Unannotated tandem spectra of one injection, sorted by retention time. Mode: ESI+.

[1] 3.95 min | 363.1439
57.071 ... 5
121.065 ... 3
149.060 ... 27
161.060 ... 4
163.039 ... 3
173.060 ... 2
175.039 ... 5
189.055 ... 5
191.070 ... 100
363.144 ... 25

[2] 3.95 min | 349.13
66.018 ... 3
147.044 ... 3
149.060 ... 5
161.060 ... 43
163.039 ... 3
189.055 ... 59
191.070 ... 14
207.065 ... 12
331.118 ... 31
349.128 ... 100

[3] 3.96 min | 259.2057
67.055 ... 6
79.055 ... 6
81.071 ... 7
91.055 ... 12
105.070 ... 100
161.133 ... 10
171.117 ... 12
175.148 ... 44
241.195 ... 23
259.206 ... 41

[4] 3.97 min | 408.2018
57.071 ... 3
149.060 ... 28
163.039 ... 3
173.060 ... 2
175.039 ... 3
189.055 ... 3
191.071 ... 100
362.154 ... 3
363.144 ... 71
408.203 ... 3

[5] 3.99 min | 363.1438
57.071 ... 4
121.065 ... 3
149.060 ... 27
163.039 ... 2
175.039 ... 4
189.054 ... 3
191.071 ... 100
363.144 ... 26

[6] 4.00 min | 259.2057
67.055 ... 7
79.055 ... 6
81.071 ... 8
91.055 ... 14
105.070 ... 100
161.133 ... 8
171.117 ... 13
175.148 ... 47
241.195 ... 24
259.206 ... 43

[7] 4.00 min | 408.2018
57.071 ... 3
121.065 ... 3
149.060 ... 32
161.060 ... 2
173.060 ... 3
175.039 ... 3
191.071 ... 100
363.144 ... 76
408.205 ... 5

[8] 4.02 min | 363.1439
57.071 ... 4
121.065 ... 3
149.060 ... 26
163.039 ... 2
175.039 ... 3
189.055 ... 2
191.070 ... 100
363.144 ... 20

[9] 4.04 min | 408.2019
57.071 ... 3
149.060 ... 28
173.060 ... 3
175.039 ... 3
191.071 ... 100
363.144 ... 65
408.201 ... 4

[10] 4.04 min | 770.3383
57.071 ... 3
149.060 ... 29
175.040 ... 3
191.071 ... 100
363.144 ... 40
408.202 ... 46

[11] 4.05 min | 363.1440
57.071 ... 5
113.060 ... 2
121.065 ... 3
149.060 ... 27
173.060 ... 3
175.039 ... 3
191.070 ... 100
363.144 ... 24

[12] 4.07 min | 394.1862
57.071 ... 4
149.060 ... 25
149.132 ... 4
173.061 ... 3
175.039 ... 3
191.070 ... 100
272.233 ... 2
363.144 ... 78

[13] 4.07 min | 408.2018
57.071 ... 3
121.065 ... 2
149.060 ... 26
175.039 ... 3
189.055 ... 2
191.070 ... 100
363.144 ... 81
408.202 ... 4

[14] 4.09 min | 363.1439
57.071 ... 4
113.060 ... 2
121.065 ... 2
149.060 ... 25
173.060 ... 2
175.039 ... 4
189.054 ... 2
191.071 ... 100
363.144 ... 26

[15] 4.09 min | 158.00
78.998 ... 15
97.008 ... 49
102.092 ... 2
106.992 ... 27
125.003 ... 100
139.018 ... 5
148.019 ... 3
158.003 ... 3

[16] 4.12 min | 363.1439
57.071 ... 4
121.065 ... 4
148.052 ... 2
149.060 ... 31
163.039 ... 2
175.039 ... 4
189.055 ... 2
191.070 ... 100
363.144 ... 24

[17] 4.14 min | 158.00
78.998 ... 14
97.008 ... 50
102.092 ... 2
106.992 ... 28
125.003 ... 100
139.018 ... 5
148.019 ... 3
158.003 ... 3

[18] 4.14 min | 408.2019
57.071 ... 4
66.041 ... 2
121.065 ... 2
148.052 ... 2
149.060 ... 37
173.060 ... 2
175.039 ... 3
191.070 ... 100
363.144 ... 72
408.203 ... 5

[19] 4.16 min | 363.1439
57.071 ... 5
113.060 ... 2
121.065 ... 3
148.052 ... 2
149.060 ... 29
163.039 ... 3
173.060 ... 3
175.039 ... 5
191.070 ... 100
363.144 ... 22

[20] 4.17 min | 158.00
78.998 ... 17
97.008 ... 52
102.092 ... 3
106.992 ... 29
125.003 ... 100
139.018 ... 6
148.018 ... 3
158.003 ... 3

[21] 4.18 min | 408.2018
57.071 ... 2
149.060 ... 28
163.039 ... 2
175.039 ... 3
189.055 ... 3
191.070 ... 100
363.144 ... 85
408.202 ... 3

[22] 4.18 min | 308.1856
69.071 ... 4
105.070 ... 29
119.073 ... 6
120.081 ... 4
121.065 ... 7
132.081 ... 12
135.081 ... 4
188.144 ... 18
248.165 ... 100
308.186 ... 47

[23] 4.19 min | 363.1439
57.071 ... 3
121.065 ... 3
149.060 ... 24
173.060 ... 2
175.039 ... 4
189.055 ... 2
191.070 ... 100
363.144 ... 26

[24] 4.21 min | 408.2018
57.071 ... 4
149.060 ... 30
175.039 ... 4
191.070 ... 100
363.144 ... 78
408.203 ... 3

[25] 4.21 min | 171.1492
55.055 ... 11
69.071 ... 3
72.045 ... 58
83.086 ... 16
89.072 ... 62
97.008 ... 4
126.956 ... 3
144.966 ... 3
148.019 ... 5
171.149 ... 100

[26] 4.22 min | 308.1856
69.071 ... 4
105.070 ... 28
119.073 ... 6
120.081 ... 5
121.065 ... 7
132.081 ... 12
188.143 ... 16
192.102 ... 3
248.165 ... 100
308.186 ... 45

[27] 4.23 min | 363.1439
57.071 ... 4
121.065 ... 3
149.060 ... 25
163.039 ... 2
173.060 ... 2
175.039 ... 4
189.055 ... 3
191.070 ... 100
363.144 ... 23

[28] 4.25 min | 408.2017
121.066 ... 2
149.060 ... 30
191.070 ... 100
363.144 ... 73
408.203 ... 4

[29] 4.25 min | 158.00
78.998 ... 15
97.008 ... 48
102.092 ... 3
106.992 ... 29
125.003 ... 100
139.018 ... 5
148.019 ... 4
158.003 ... 2

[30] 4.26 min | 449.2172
57.071 ... 14
149.060 ... 10
161.060 ... 22
163.039 ... 12
189.055 ... 40
190.062 ... 8
191.070 ... 22
207.065 ... 26
431.208 ... 25
449.217 ... 100

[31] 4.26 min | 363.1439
57.071 ... 4
65.957 ... 2
121.065 ... 2
149.060 ... 27
173.059 ... 2
175.039 ... 4
189.055 ... 3
191.071 ... 100
363.144 ... 23

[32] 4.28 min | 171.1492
55.055 ... 8
69.071 ... 2
72.045 ... 54
83.086 ... 13
89.072 ... 57
97.008 ... 5
126.955 ... 3
144.966 ... 3
148.018 ... 6
171.149 ... 100

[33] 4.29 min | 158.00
78.998 ... 14
97.008 ... 47
102.092 ... 3
106.992 ... 28
125.003 ... 100
139.018 ... 5
148.019 ... 3
158.003 ... 3

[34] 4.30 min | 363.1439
57.071 ... 4
121.065 ... 3
149.060 ... 27
161.060 ... 2
163.039 ... 2
173.060 ... 3
175.039 ... 4
189.055 ... 2
191.070 ... 100
363.144 ... 25

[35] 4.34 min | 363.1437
57.071 ... 4
65.936 ... 4
121.065 ... 2
149.060 ... 28
163.039 ... 2
173.060 ... 2
175.039 ... 4
189.054 ... 3
191.070 ... 100
363.144 ... 24

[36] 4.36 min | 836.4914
121.066 ... 4
151.076 ... 11
196.058 ... 2
284.090 ... 3
337.235 ... 30
372.178 ... 62
522.247 ... 100

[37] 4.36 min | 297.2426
67.055 ... 51
69.071 ... 33
81.071 ... 66
83.086 ... 40
93.071 ... 29
95.086 ... 55
251.237 ... 28
261.222 ... 31
279.232 ... 100
297.242 ... 34

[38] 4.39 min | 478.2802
79.055 ... 8
81.071 ... 27
93.070 ... 16
107.086 ... 17
111.081 ... 34
149.133 ... 100
156.066 ... 8
177.128 ... 11
284.150 ... 25
460.270 ... 62

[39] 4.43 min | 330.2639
67.055 ... 31
71.086 ... 29
81.071 ... 67
123.117 ... 31
147.117 ... 73
151.112 ... 34
165.128 ... 100
183.138 ... 70
277.216 ... 88
295.228 ... 34

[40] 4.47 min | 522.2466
91.055 ... 1
121.065 ... 7
134.022 ... 3
151.076 ... 15
196.058 ... 4
284.089 ... 2
328.151 ... 7
372.130 ... 1
372.178 ... 54
522.247 ... 100

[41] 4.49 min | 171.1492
55.055 ... 10
69.071 ... 3
72.045 ... 54
83.086 ... 12
87.045 ... 3
89.072 ... 57
97.008 ... 3
130.008 ... 3
148.019 ... 4
171.149 ... 100

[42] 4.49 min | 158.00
78.998 ... 14
97.008 ... 49
102.092 ... 4
106.992 ... 25
125.003 ... 100
139.019 ... 5
148.018 ... 3
158.003 ... 3

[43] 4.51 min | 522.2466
121.065 ... 8
134.022 ... 2
151.075 ... 13
178.166 ... 2
196.058 ... 4
328.154 ... 3
348.945 ... 2
372.178 ... 63
383.180 ... 2
522.247 ... 100

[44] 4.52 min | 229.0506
83.086 ... 3
94.091 ... 2
183.866 ... 3
229.050 ... 100

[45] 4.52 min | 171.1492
55.055 ... 9
69.071 ... 2
72.045 ... 55
83.086 ... 17
89.072 ... 56
97.008 ... 5
130.008 ... 3
144.966 ... 2
148.018 ... 6
171.149 ... 100

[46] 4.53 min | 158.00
78.998 ... 15
97.008 ... 51
102.092 ... 3
106.992 ... 29
125.003 ... 100
139.018 ... 5
148.019 ... 3
158.003 ... 3

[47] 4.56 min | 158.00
78.998 ... 16
97.008 ... 55
102.092 ... 4
106.992 ... 25
111.024 ... 2
125.003 ... 100
139.018 ... 5
148.019 ... 3
158.003 ... 3

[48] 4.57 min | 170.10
55.935 ... 4
88.969 ... 3
92.050 ... 14
93.058 ... 21
114.972 ... 2
128.951 ... 21
128.971 ... 2
146.961 ... 21
146.980 ... 3
170.097 ... 100

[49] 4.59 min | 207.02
55.019 ... 35
115.022 ... 6
115.964 ... 100
116.972 ... 26
133.975 ... 49
143.016 ... 49
156.991 ... 6
165.991 ... 10
184.002 ... 26
189.056 ... 6

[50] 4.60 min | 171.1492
55.055 ... 8
69.071 ... 3
72.045 ... 54
83.086 ... 16
89.072 ... 59
97.008 ... 5
126.956 ... 2
130.008 ... 2
148.018 ... 5
171.149 ... 100

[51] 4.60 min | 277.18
57.071 ... 25
81.071 ... 1
179.107 ... 13
219.138 ... 1
235.169 ... 46
277.180 ... 100

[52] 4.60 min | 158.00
78.998 ... 15
97.008 ... 50
102.092 ... 4
106.992 ... 26
125.003 ... 100
139.019 ... 5
148.019 ... 3
158.003 ... 2

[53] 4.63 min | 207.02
55.019 ... 43
115.022 ... 8
115.965 ... 100
116.972 ... 31
133.975 ... 47
143.016 ... 45
156.991 ... 6
165.990 ... 11
184.002 ... 27
189.055 ... 3

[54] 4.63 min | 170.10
55.935 ... 5
88.969 ... 3
92.050 ... 14
93.058 ... 23
114.972 ... 2
128.951 ... 22
146.962 ... 21
146.980 ... 3
153.070 ... 2
170.097 ... 100

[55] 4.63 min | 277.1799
57.071 ... 18
123.044 ... 1
179.107 ... 9
219.138 ... 2
235.169 ... 44
277.180 ... 100

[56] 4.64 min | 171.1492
55.055 ... 10
69.071 ... 3
72.045 ... 54
83.086 ... 15
89.072 ... 60
97.008 ... 3
126.956 ... 2
148.019 ... 3
171.149 ... 100

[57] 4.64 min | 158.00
78.998 ... 15
97.008 ... 48
102.092 ... 4
106.992 ... 28
125.003 ... 100
139.018 ... 6
148.018 ... 3
158.003 ... 2

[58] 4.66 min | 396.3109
55.055 ... 3
81.071 ... 4
97.029 ... 7
126.055 ... 4
128.071 ... 84
140.071 ... 18
172.061 ... 24
360.290 ... 5
378.301 ... 20
396.311 ... 100

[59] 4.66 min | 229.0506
60.045 ... 3
135.853 ... 2
139.042 ... 2
229.051 ... 100

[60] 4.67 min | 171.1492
55.055 ... 10
69.071 ... 2
72.045 ... 56
83.086 ... 14
89.072 ... 62
94.061 ... 1
97.008 ... 3
130.008 ... 2
148.018 ... 4
171.149 ... 100

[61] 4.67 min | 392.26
57.071 ... 12
71.086 ... 20
72.090 ... 5
149.024 ... 100
150.027 ... 47
167.034 ... 17
168.037 ... 6
311.221 ... 11
339.217 ... 11
357.228 ... 19

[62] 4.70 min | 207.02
55.019 ... 25
115.022 ... 6
115.964 ... 100
116.972 ... 30
129.980 ... 5
133.975 ... 48
143.016 ... 37
156.991 ... 6
165.991 ... 8
184.002 ... 28

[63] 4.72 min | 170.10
55.935 ... 4
88.969 ... 2
92.050 ... 14
93.058 ... 17
114.972 ... 2
128.951 ... 23
128.971 ... 2
146.961 ... 19
146.982 ... 2
170.096 ... 100

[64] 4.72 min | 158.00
78.998 ... 14
97.008 ... 51
102.092 ... 6
106.992 ... 26
115.964 ... 2
121.008 ... 2
125.003 ... 100
139.018 ... 6
148.019 ... 4

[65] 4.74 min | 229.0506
95.086 ... 3
121.963 ... 3
156.941 ... 3
157.162 ... 3
229.051 ... 100

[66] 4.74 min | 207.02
55.019 ... 31
115.022 ... 8
115.964 ... 100
116.972 ... 29
133.975 ... 50
143.016 ... 38
156.991 ... 6
165.992 ... 12
175.042 ... 3
184.002 ... 27

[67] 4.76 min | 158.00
74.938 ... 2
78.998 ... 15
97.008 ... 49
102.092 ... 5
106.992 ... 29
115.964 ... 2
125.003 ... 100
139.018 ... 6
148.018 ... 3
158.003 ... 3

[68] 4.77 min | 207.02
55.019 ... 27
115.022 ... 6
115.964 ... 100
116.972 ... 25
129.979 ... 5
133.975 ... 44
143.016 ... 30
156.991 ... 5
165.991 ... 10
184.002 ... 27

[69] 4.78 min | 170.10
55.935 ... 4
88.969 ... 2
92.050 ... 15
93.058 ... 19
114.972 ... 2
128.951 ... 18
146.962 ... 17
146.980 ... 3
153.070 ... 1
170.096 ... 100

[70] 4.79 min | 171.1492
55.055 ... 8
69.071 ... 2
72.045 ... 54
83.086 ... 14
89.072 ... 59
94.061 ... 2
97.008 ... 2
130.008 ... 2
148.018 ... 3
171.149 ... 100

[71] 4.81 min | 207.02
55.019 ... 33
115.022 ... 7
115.964 ... 100
116.972 ... 26
129.980 ... 4
133.975 ... 44
143.016 ... 34
156.991 ... 5
165.991 ... 9
184.001 ... 28

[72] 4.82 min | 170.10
55.935 ... 3
88.969 ... 2
92.050 ... 12
93.058 ... 21
114.972 ... 2
128.951 ... 17
146.961 ... 15
146.982 ... 2
153.070 ... 2
170.097 ... 100

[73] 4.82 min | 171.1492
55.055 ... 8
69.071 ... 1
72.045 ... 56
83.086 ... 14
89.072 ... 55
94.061 ... 1
97.008 ... 3
126.956 ... 2
148.019 ... 3
171.149 ... 100

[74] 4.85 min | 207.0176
55.019 ... 33
84.946 ... 3
115.964 ... 100
116.972 ... 29
133.065 ... 6
133.975 ... 53
143.016 ... 37
156.991 ... 8
165.991 ... 10
184.001 ... 30

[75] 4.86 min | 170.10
55.935 ... 4
70.959 ... 1
92.050 ... 15
93.058 ... 21
114.972 ... 2
128.951 ... 19
146.961 ... 17
146.981 ... 3
153.070 ... 2
170.097 ... 100

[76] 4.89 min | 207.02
55.019 ... 29
115.021 ... 9
115.964 ... 100
116.972 ... 31
129.980 ... 6
133.975 ... 50
143.016 ... 32
156.991 ... 7
165.991 ... 11
184.002 ... 34

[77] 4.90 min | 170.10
55.935 ... 4
65.039 ... 2
88.969 ... 2
92.050 ... 13
93.058 ... 21
128.951 ... 17
146.962 ... 16
146.982 ... 2
153.070 ... 1
170.097 ... 100

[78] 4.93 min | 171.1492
55.055 ... 11
69.071 ... 3
72.045 ... 57
83.086 ... 14
89.072 ... 67
94.061 ... 1
97.008 ... 2
148.019 ... 3
171.149 ... 100

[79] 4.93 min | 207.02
55.019 ... 25
84.946 ... 5
115.964 ... 100
116.972 ... 29
129.980 ... 7
133.975 ... 48
143.016 ... 33
156.991 ... 8
165.991 ... 10
184.002 ... 29

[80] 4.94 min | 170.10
55.935 ... 3
88.969 ... 2
92.050 ... 13
93.058 ... 20
114.972 ... 1
128.951 ... 16
146.961 ... 15
146.982 ... 2
148.977 ... 1
170.096 ... 100

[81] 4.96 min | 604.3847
105.070 ... 49
120.081 ... 5
121.065 ... 5
132.081 ... 18
188.143 ... 33
234.149 ... 25
248.165 ... 97
294.171 ... 15
586.374 ... 6
604.385 ... 100

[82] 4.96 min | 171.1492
55.055 ... 9
69.070 ... 2
72.045 ... 57
83.086 ... 14
89.072 ... 57
93.058 ... 1
94.061 ... 2
97.008 ... 1
148.018 ... 2
171.149 ... 100

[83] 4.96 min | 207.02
55.019 ... 22
115.021 ... 5
115.964 ... 100
116.972 ... 25
129.980 ... 5
133.975 ... 43
143.016 ... 28
156.991 ... 6
165.991 ... 9
184.002 ... 29

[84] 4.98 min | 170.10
55.935 ... 3
65.039 ... 1
88.969 ... 2
92.050 ... 13
93.058 ... 19
128.951 ... 15
128.971 ... 1
146.962 ... 14
146.982 ... 2
170.097 ... 100

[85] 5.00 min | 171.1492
55.055 ... 8
69.071 ... 1
72.045 ... 54
83.086 ... 16
88.953 ... 1
89.072 ... 54
126.956 ... 1
148.018 ... 3
171.149 ... 100

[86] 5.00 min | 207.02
55.019 ... 20
115.022 ... 2
115.964 ... 100
116.972 ... 29
133.975 ... 48
142.974 ... 3
143.016 ... 27
156.991 ... 7
165.991 ... 10
184.001 ... 30

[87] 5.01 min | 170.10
55.935 ... 3
65.039 ... 2
88.969 ... 2
92.050 ... 13
93.058 ... 19
128.951 ... 15
146.961 ... 13
146.982 ... 2
153.070 ... 1
170.097 ... 100

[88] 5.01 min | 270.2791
57.071 ... 10
60.045 ... 2
62.011 ... 1
71.086 ... 3
102.092 ... 6
158.154 ... 10
163.813 ... 1
270.279 ... 100

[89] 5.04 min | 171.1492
55.055 ... 10
72.045 ... 58
83.086 ... 14
89.072 ... 58
93.058 ... 1
94.061 ... 1
148.018 ... 2
171.149 ... 100

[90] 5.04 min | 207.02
55.019 ... 23
115.021 ... 4
115.964 ... 100
116.972 ... 30
129.980 ... 5
133.975 ... 48
143.016 ... 26
156.991 ... 8
165.991 ... 10
184.002 ... 35

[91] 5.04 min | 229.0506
87.905 ... 2
95.864 ... 2
97.941 ... 2
129.102 ... 2
229.051 ... 100

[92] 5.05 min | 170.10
55.935 ... 3
88.969 ... 2
92.050 ... 13
93.058 ... 20
128.951 ... 15
128.971 ... 1
146.961 ... 13
146.981 ... 2
148.977 ... 1
170.097 ... 100

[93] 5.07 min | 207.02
55.019 ... 22
102.957 ... 5
115.964 ... 100
116.972 ... 29
129.980 ... 5
133.975 ... 47
143.016 ... 29
156.992 ... 7
165.991 ... 13
184.001 ... 29

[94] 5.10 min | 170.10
55.935 ... 4
65.039 ... 1
88.969 ... 2
92.050 ... 14
93.058 ... 21
128.951 ... 14
128.971 ... 1
146.962 ... 12
146.981 ... 2
170.097 ... 100

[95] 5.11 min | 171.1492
55.055 ... 9
69.071 ... 2
72.045 ... 58
83.086 ... 15
89.072 ... 62
94.061 ... 3
171.149 ... 100

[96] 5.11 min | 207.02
55.019 ... 23
74.938 ... 4
115.022 ... 5
115.964 ... 100
116.972 ... 26
129.980 ... 5
133.975 ... 43
143.016 ... 22
165.991 ... 11
184.002 ... 28

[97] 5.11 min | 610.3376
111.081 ... 4
135.081 ... 11
163.075 ... 7
219.138 ... 18
233.153 ... 2
261.149 ... 100
274.108 ... 3
318.133 ... 5
416.206 ... 7
610.338 ... 12

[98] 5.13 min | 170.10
55.935 ... 3
65.039 ... 1
88.969 ... 1
92.050 ... 13
93.058 ... 19
114.972 ... 1
128.951 ... 13
146.961 ... 12
153.070 ... 1
170.097 ... 100

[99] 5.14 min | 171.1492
55.055 ... 10
69.071 ... 1
72.045 ... 55
83.086 ... 14
89.072 ... 54
94.061 ... 1
97.008 ... 1
171.149 ... 100

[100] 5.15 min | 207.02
55.019 ... 20
115.021 ... 4
115.964 ... 100
116.972 ... 26
129.980 ... 2
133.975 ... 50
143.016 ... 21
156.991 ... 8
165.991 ... 12
184.002 ... 29

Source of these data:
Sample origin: Nigrospora oryzae
Acquired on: Q Exactive Plus
Preparation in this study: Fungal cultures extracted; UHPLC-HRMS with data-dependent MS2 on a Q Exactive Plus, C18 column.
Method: UHPLC-HRMS ddMS2 C18 Q Exactive Plus
Project: environmental fungi dataset 01
